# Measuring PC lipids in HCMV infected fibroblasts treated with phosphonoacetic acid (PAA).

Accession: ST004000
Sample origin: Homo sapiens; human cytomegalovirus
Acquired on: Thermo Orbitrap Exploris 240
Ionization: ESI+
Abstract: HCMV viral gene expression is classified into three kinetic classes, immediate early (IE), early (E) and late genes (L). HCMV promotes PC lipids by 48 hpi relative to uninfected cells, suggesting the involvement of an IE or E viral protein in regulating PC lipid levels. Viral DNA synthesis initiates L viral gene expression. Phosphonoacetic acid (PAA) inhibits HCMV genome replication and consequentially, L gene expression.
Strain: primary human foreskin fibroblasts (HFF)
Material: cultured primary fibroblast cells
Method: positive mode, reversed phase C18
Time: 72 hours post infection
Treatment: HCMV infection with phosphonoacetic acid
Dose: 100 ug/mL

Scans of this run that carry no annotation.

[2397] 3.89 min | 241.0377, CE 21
102.1279 21
114.0427 13
155.8831 12
203.0856 100
216.8009 14
238.0130 13

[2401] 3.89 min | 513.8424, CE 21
88.0050 69
118.0247 66
138.0412 100
194.9596 86
201.1776 70
232.8792 71
265.0399 77
324.8330 91

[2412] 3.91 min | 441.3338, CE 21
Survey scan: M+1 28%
53.0218 5
83.9478 5
134.8997 5
149.0473 6
151.9501 5
224.0212 4
421.0218 6
441.3336 100

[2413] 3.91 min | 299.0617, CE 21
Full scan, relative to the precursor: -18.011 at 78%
70.0818 21
94.9284 19
140.1035 18
281.0513 38
283.0497 24
299.0626 100

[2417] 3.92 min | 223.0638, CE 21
73.9815 4
105.0660 3
127.9627 3
149.0233 9
173.2180 3
207.0323 8
213.9926 3
223.0637 100

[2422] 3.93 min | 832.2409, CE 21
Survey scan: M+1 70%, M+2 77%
140.0056 6
146.9860 6
149.0448 9
189.1835 5
196.9088 7
221.0842 9
225.0434 6
281.0504 16
299.0623 25
355.0702 69
363.9944 6
366.2422 6
415.0373 16
513.9289 6
540.4845 6
596.0473 6
832.2413 100

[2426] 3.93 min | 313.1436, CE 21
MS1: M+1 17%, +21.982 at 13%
73.8778 16
85.0884 15
105.0699 16
179.0883 17
203.0852 100
249.7708 18
269.1752 19
281.0512 53
299.0621 99

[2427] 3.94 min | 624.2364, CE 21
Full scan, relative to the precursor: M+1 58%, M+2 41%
103.8972 18
121.1104 20
168.8793 16
203.0850 100
221.0845 29
239.0954 27
295.1035 30
369.1219 21
385.7377 18
624.2355 79

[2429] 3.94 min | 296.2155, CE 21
90.9766 9
103.1345 5
125.1074 18
207.1853 46
281.0514 21
296.2155 100

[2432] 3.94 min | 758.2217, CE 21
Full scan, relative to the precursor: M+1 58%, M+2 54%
149.0449 7
167.0559 3
192.7724 2
221.0845 7
225.0430 5
225.1037 2
228.2180 2
239.0950 6
257.1537 2
281.0514 14
295.1037 3
299.0618 33
341.0183 5
355.0690 13
359.0288 16
370.7277 2
415.0365 17
429.0885 15
503.1079 10
758.2218 100

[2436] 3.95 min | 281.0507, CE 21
91.0915 15
149.8059 14
203.0850 69
209.1915 14
281.0506 100

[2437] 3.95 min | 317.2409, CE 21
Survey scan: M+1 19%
77.9234 16
102.1278 64
200.1144 17
203.0851 100
230.8214 17
241.7822 15
299.1622 29

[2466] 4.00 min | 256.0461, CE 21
88.0757 21
194.0093 70
202.0777 52
256.0460 100

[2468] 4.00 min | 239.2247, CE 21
75.0089 15
102.1278 100
108.0940 17
133.0650 17
203.0855 23
211.9047 18

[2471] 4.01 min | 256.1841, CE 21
88.0756 5
194.0096 11
256.1842 100

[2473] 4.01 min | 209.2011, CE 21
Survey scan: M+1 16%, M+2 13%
66.0087 2
93.8592 1
127.1231 2
135.1165 2
191.1797 3
209.2012 100

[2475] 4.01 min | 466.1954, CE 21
109.8762 100
127.0388 88
133.9854 90
179.1180 86
234.1341 95
341.0231 95

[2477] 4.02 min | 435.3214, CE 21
52.5821 76
56.9552 72
57.8811 81
72.5346 71
89.7258 86
89.8152 76
132.6516 94
159.6472 75
174.6443 87
212.5952 77
214.4761 74
351.3056 77
401.0723 100

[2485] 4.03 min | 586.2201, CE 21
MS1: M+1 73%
62.9505 89
156.9659 89
239.8067 98
355.1482 93
514.9800 100

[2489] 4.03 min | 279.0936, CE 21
57.0700 16
80.9478 11
112.9290 6
149.0234 100
151.9832 7
153.0812 6
167.0340 22
195.0108 6
203.0853 56
204.7782 6
223.0753 12
251.0709 13
279.0932 52

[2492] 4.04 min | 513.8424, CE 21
55.3065 82
57.1783 92
61.6873 94
75.7314 97
82.4237 88
87.1030 89
92.5545 85
119.6151 96
133.6824 85
472.4386 100

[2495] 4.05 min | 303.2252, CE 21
53.0022 29
69.0944 35
74.9096 28
76.9912 27
91.9221 28
102.1277 100
293.1231 31

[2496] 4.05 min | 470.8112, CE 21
234.7832 78
242.3004 85
285.7959 100
446.4024 88

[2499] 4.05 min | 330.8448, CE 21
51.0733 74
55.9833 76
86.0133 75
225.0497 66
242.7718 69
268.0388 68
268.0553 66
330.8457 100

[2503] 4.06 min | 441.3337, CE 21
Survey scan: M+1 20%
57.0563 5
82.9623 6
92.9666 6
114.0300 6
214.9348 5
233.8448 7
441.3338 100

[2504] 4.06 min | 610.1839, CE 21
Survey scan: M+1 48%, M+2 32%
73.0468 13
74.0137 8
147.1452 8
190.1335 8
239.0952 12
261.7093 7
281.0511 10
355.0694 79
610.1835 100

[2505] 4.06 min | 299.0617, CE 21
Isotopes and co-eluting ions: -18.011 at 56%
64.0645 16
137.0778 17
184.2143 15
203.0858 87
224.8305 14
236.0736 17
281.0504 53
299.0614 100

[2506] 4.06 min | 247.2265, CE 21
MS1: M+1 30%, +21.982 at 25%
89.0598 27
107.0706 21
203.0859 100
247.2276 25

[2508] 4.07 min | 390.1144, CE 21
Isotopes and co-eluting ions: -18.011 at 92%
103.8704 16
136.0292 19
145.1576 17
149.0233 21
190.9325 16
203.0859 92
261.3082 19
291.0023 39
292.0029 50
305.0179 34
306.0179 88
390.1128 100

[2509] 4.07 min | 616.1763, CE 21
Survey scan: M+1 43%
91.0314 8
127.9829 9
148.1351 8
203.0854 46
401.1635 9
479.7389 8
495.2131 8
616.1761 100

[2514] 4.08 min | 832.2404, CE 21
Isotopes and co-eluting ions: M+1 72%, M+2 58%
149.0450 9
162.8652 5
177.1441 5
221.0846 13
225.0423 7
228.1350 5
239.0952 8
281.0504 9
299.0620 22
355.0695 49
359.0280 7
415.0357 11
499.6027 5
528.9069 5
633.0505 5
720.1559 5
832.2407 100

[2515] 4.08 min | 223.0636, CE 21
149.0235 7
202.0897 5
207.0326 7
223.0635 100

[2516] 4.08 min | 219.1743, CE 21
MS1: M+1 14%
203.0851 20
219.1741 100

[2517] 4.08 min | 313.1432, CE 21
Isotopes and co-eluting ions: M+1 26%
91.0539 20
114.0273 15
218.8659 16
266.9574 13
270.8403 14
281.0517 19
299.0620 100
300.2179 15

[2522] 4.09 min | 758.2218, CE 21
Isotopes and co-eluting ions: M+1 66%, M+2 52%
138.0710 3
149.0449 11
172.8731 3
203.0856 18
221.0842 7
225.0429 7
239.0959 5
281.0504 12
299.0613 35
341.0175 8
344.9772 3
355.0704 15
359.0287 16
407.2567 2
415.0364 22
429.0889 15
475.0011 3
500.0632 2
503.1088 13
563.0694 3
758.2210 100

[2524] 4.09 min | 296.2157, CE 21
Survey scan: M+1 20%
90.9768 6
125.1075 18
207.1856 38
281.0515 8
296.2155 100

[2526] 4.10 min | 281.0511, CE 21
67.0173 10
95.0186 10
111.9977 10
224.9081 10
281.0512 100

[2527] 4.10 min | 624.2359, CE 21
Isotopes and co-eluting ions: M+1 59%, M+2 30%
109.0684 35
165.8471 37
203.0850 56
221.0849 55
239.0954 54
245.8925 34
284.1691 33
295.1058 37
456.2171 41
563.3991 33
624.2380 100

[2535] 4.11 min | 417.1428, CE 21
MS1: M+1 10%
79.9827 8
258.2260 7
276.9860 22
291.0015 100
309.0113 9
355.0956 8
388.7571 7
389.4438 7
417.1419 65

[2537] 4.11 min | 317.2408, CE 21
62.0487 25
89.0607 26
102.1277 100
105.0162 30
213.1488 26
214.0631 27
275.8818 26
299.1624 33
